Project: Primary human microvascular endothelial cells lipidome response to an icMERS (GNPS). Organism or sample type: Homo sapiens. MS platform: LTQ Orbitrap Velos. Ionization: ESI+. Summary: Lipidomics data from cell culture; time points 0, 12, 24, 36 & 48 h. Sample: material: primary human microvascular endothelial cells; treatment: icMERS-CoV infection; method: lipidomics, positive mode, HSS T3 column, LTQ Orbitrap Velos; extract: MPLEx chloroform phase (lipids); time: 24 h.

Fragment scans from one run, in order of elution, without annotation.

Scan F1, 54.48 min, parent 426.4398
strong (>30%): 179.0301 247.0821 259.2933 261.1562 263.0796 329.1292 370.3988 396.4191 408.4248 409.4988
medium (5-30%): 195.0691 279.1121 347.2192 384.1785

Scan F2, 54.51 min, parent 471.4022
strong (>30%): 135.0201 359.2570
medium (5-30%): 247.0977

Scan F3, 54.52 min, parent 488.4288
strong (>30%): 471.4155
medium (5-30%): 250.2929 319.2370 362.3599 366.4384 470.5140

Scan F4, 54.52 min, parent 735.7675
strong (>30%): 184.0728 368.3877 369.3911
medium (5-30%): 185.0764
weak (<5%): 361.2726

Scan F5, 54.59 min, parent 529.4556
strong (>30%): 511.4002
medium (5-30%): 217.0311 412.4684 473.2850 483.4718 493.4405 512.2751

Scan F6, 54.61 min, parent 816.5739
strong (>30%): 631.7052 675.6283
medium (5-30%): 184.0829 630.9548

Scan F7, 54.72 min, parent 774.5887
strong (>30%): 184.0537
medium (5-30%): 185.0588 186.0100 388.2702 414.2562 756.6125

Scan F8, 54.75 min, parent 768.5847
strong (>30%): 184.1060 627.5671 709.5170
medium (5-30%): 185.0468 186.0518 527.3569 585.5359 625.5892 626.6431

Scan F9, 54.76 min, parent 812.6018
strong (>30%): 184.0284
medium (5-30%): 185.0047 185.9907 207.9191 605.6990 627.5526 725.5037 753.4668

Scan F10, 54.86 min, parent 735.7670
strong (>30%): 184.0728 368.3875
medium (5-30%): 185.0765

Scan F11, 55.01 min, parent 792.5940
strong (>30%): 184.0885 651.6001
medium (5-30%): 606.6432 607.6285

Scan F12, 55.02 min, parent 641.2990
strong (>30%): 267.2524 585.4241 624.1766
medium (5-30%): 309.3710 340.0186 584.4832 622.8305

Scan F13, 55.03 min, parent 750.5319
strong (>30%): 364.3198 365.2791 366.2642 386.2751 387.2648 732.5670
medium (5-30%): 385.2814 390.2970 609.5760
weak (<5%): 393.3560

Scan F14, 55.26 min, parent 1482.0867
strong (>30%): 716.5942 734.6273 735.6405 736.7026 746.5966 747.6279 748.6385 766.7153
medium (5-30%): 749.6700 750.6714 761.7399 918.7994 1423.1530 1482.1060

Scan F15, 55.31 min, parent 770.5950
strong (>30%): 184.0686 727.5745
medium (5-30%): 185.0594 186.0607 629.5604

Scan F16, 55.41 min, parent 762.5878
strong (>30%): 184.0528
medium (5-30%): 185.0543 186.0510

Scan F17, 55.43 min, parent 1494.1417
strong (>30%): 734.7266 735.6803 760.7290 761.6862
medium (5-30%): 748.6903 749.6825 774.7302 775.7097 917.7250 918.7434 943.7559 944.7777 1436.2218

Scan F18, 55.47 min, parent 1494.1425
strong (>30%): 734.6107 760.6412
medium (5-30%): 748.6279 774.6447 917.6572 943.6742 1435.1367

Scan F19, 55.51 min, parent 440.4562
strong (>30%): 422.4831
medium (5-30%): 366.3360 384.3014
weak (<5%): 423.3518

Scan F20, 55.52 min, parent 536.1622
strong (>30%): 149.0445 281.0504 299.0610 415.0358
medium (5-30%): 147.0653 167.0550 221.0839 223.0631 326.9649 341.0169 344.9756 359.0276

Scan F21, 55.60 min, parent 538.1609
strong (>30%): 149.0444 281.0503 282.0508 283.0475 299.0609 301.0581 417.0339
medium (5-30%): 147.0652 151.0412 221.0838 300.0615 328.9623 343.0142 346.9726

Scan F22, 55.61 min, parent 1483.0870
strong (>30%): 718.7559 766.6626 768.7279
medium (5-30%): 692.8191 716.7812 732.7686 748.7798 782.7596 792.8164 949.8895 1202.8707 1425.0195
weak (<5%): 780.6460 801.8033

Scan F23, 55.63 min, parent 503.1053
strong (>30%): 147.0651 149.0443 281.0502 299.0608 326.9648 344.9753
medium (5-30%): 167.0548 221.0836 239.0943 341.0166 359.0271 415.0352

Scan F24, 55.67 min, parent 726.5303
strong (>30%): 364.3412 365.3279 366.2909 708.6194
medium (5-30%): 361.3281 362.3389 363.3746 707.6697
weak (<5%): 585.6030

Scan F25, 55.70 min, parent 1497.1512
strong (>30%): 734.5953 735.6298 736.6182 737.5825 760.6713 761.6497 762.6312 763.6132
medium (5-30%): 749.6180 750.5917 775.6229 776.6400 945.7570 1438.0768

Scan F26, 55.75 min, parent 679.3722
strong (>30%): 321.9543 323.3223 662.3334
medium (5-30%): 305.2957 623.4199 661.4873
weak (<5%): 660.0099

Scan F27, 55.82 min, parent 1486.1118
strong (>30%): 718.6372 768.6340
medium (5-30%): 719.5349 732.7699 782.6794 794.6453 901.6832 951.8754
weak (<5%): 1427.1903

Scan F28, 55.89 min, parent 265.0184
strong (>30%): 265.0192
weak (<5%): 248.9881 249.9927

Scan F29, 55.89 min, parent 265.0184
strong (>30%): 137.1595 149.0497 177.2083 205.2155 209.1858 219.2152 249.1556
medium (5-30%): 109.0981 183.2212

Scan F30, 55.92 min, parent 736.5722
strong (>30%): 184.0728
medium (5-30%): 185.0763 186.0770
